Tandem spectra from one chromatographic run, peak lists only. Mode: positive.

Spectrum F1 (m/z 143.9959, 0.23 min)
MZ,int
100.0761,999
82.0660,741
113.0321,61

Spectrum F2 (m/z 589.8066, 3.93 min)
MZ,int
136.0747,999
265.1176,379
293.1139,291
385.2563,249
368.2273,124
137.0792,101
498.3396,98
145.0945,92
266.1187,88
394.1617,82
260.1258,68
369.2315,66
272.1708,65
499.3417,64
294.1185,63
270.1102,62
119.0469,59
237.1330,58
203.0976,52
288.1226,52
386.2614,52
271.1760,49
217.0864,48
255.1384,48
171.1118,43
242.1098,43
376.1474,42

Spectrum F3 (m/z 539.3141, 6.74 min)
MZ,int
337.2735,999
146.9810,961
483.2499,762
240.0997,310
338.2757,170
184.0729,140
104.1081,125
539.3120,109
484.2538,108
86.0976,104
473.1971,103
371.1809,95
337.2064,84
164.9921,70
212.0529,65
359.2618,59
502.2582,49
499.2126,48
364.0218,44
147.1149,40
338.2108,40
181.0241,39
263.2380,35
95.0863,35
502.3271,34
124.9975,32
133.1008,30
322.9590,29

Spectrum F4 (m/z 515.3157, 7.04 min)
MZ,int
459.2484,999
104.1069,501
313.2740,238
146.9813,178
460.2505,159
478.3326,146
184.0734,91
140.0681,71
515.3109,69
485.7763,63
486.2790,44
216.9769,43
479.3339,41
314.2784,39
240.0969,38
334.9632,36
86.0976,35
105.1096,33
180.9572,30
478.2600,29
212.0517,28
449.1969,27
359.1777,23
437.1998,23
164.9908,23
467.2124,23
415.2191,21

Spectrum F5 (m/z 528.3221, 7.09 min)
MZ,int
184.0732,999
186.0776,603
185.0763,421
187.0814,172
104.1063,92
124.9986,74
240.1013,61
86.0990,59
140.0673,51
339.2859,51
87.1003,48
340.2927,42
528.3185,41
184.0322,34
339.2172,33
334.9586,31

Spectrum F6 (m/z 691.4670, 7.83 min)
MZ,int
184.0731,999
306.2796,176
691.4666,109
130.0648,79
185.0762,56
307.2818,34
134.0439,33
172.0749,23

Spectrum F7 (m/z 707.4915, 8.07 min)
MZ,int
707.4921,999
184.0735,70

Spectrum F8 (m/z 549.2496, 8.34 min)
MZ,int
549.2513,999
521.2565,285
184.0724,102
522.2556,87
493.2540,53
461.1960,32
494.2615,29
421.2358,27
523.2642,25
433.1921,22
104.1087,21
492.2285,17
475.2151,15
449.2552,14
447.2224,12
462.2093,11
531.2366,11
420.2349,10
476.2092,10
258.1089,10
422.2410,10
504.2504,9
369.3338,9
434.1973,9

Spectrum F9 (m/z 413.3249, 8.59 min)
MZ,int
413.3236,999
337.2039,203
339.2228,67
338.2121,50

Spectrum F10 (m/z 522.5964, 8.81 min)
MZ,int
522.5969,999
184.0737,124
520.3757,35

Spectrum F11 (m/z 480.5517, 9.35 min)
MZ,int
480.5513,999
184.0769,47

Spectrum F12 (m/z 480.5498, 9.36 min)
MZ,int
480.5497,999
479.2717,105

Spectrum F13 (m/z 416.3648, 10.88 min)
MZ,int
151.0748,999
416.3647,258
150.0667,180
191.1063,168
152.0799,151
177.0903,48
123.0798,31
164.0823,26
192.1101,26
205.1222,24

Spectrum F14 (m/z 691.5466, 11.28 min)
MZ,int
691.5496,999
353.2657,124
409.2845,64
551.5029,53
354.2707,42

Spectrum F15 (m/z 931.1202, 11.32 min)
MZ,int
931.1182,999
417.2407,39
929.1581,39
707.4529,35
881.5840,27
200.1217,25
765.5015,22
823.5308,22
577.5198,21
533.3256,21
603.5312,21
475.2836,20
649.4096,20
591.3736,19
928.6497,19
824.5236,17

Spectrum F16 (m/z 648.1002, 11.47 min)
MZ,int
648.1041,999
648.4415,849
647.7557,139
647.4287,89
648.3497,35

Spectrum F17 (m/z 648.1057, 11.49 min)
MZ,int
648.4397,999
648.1045,823
647.7554,142
647.4271,104

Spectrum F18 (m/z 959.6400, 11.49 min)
MZ,int
959.6381,999
591.3721,37
417.2461,35
175.1328,31
475.2881,30
708.4629,27
881.5546,27
200.1122,27
533.3335,25
605.5422,24

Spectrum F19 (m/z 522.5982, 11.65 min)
MZ,int
522.5977,999
270.3149,17

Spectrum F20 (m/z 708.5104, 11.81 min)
MZ,int
607.3896,999
663.4535,996
551.3293,899
495.2664,624
608.3937,438
664.4562,414
552.3311,302
496.2725,184
439.2016,116
665.4598,101
609.3978,83
553.3364,57
708.5084,28
497.2870,27
440.2072,26

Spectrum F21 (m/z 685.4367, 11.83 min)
MZ,int
685.4361,999
496.2705,5

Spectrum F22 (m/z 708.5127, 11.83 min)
MZ,int
607.3927,999
663.4549,895
551.3303,830
495.2654,527
664.4597,420
608.3958,415
552.3309,352
496.2693,171
665.4558,92
609.3970,83
439.2034,76
553.3326,52
497.2748,43
708.5091,31
440.2050,28

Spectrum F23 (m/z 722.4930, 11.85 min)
MZ,int
685.4360,999
607.3926,658
551.3290,646
663.4524,491
495.2675,424
686.4406,294
664.4567,256
608.3943,251
552.3323,219
496.2691,161
439.2041,81
609.3959,72
665.4593,41
553.3366,36
440.2120,24
497.2747,21

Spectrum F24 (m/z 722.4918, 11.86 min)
MZ,int
685.4363,999
551.3296,628
495.2674,533
607.3913,519
663.4522,398
686.4366,298
608.3953,235
552.3334,233
496.2693,162
664.4574,153
439.2031,81
609.3989,64
665.4637,44
553.3347,40
497.2716,34
440.2014,23

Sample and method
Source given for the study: food metagenome
Instrument: maXis
Food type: Pistachio_nuts
Extract: ethanol
Material: Wonderful Roasted and Salted Pistachios
Setting: food
Method: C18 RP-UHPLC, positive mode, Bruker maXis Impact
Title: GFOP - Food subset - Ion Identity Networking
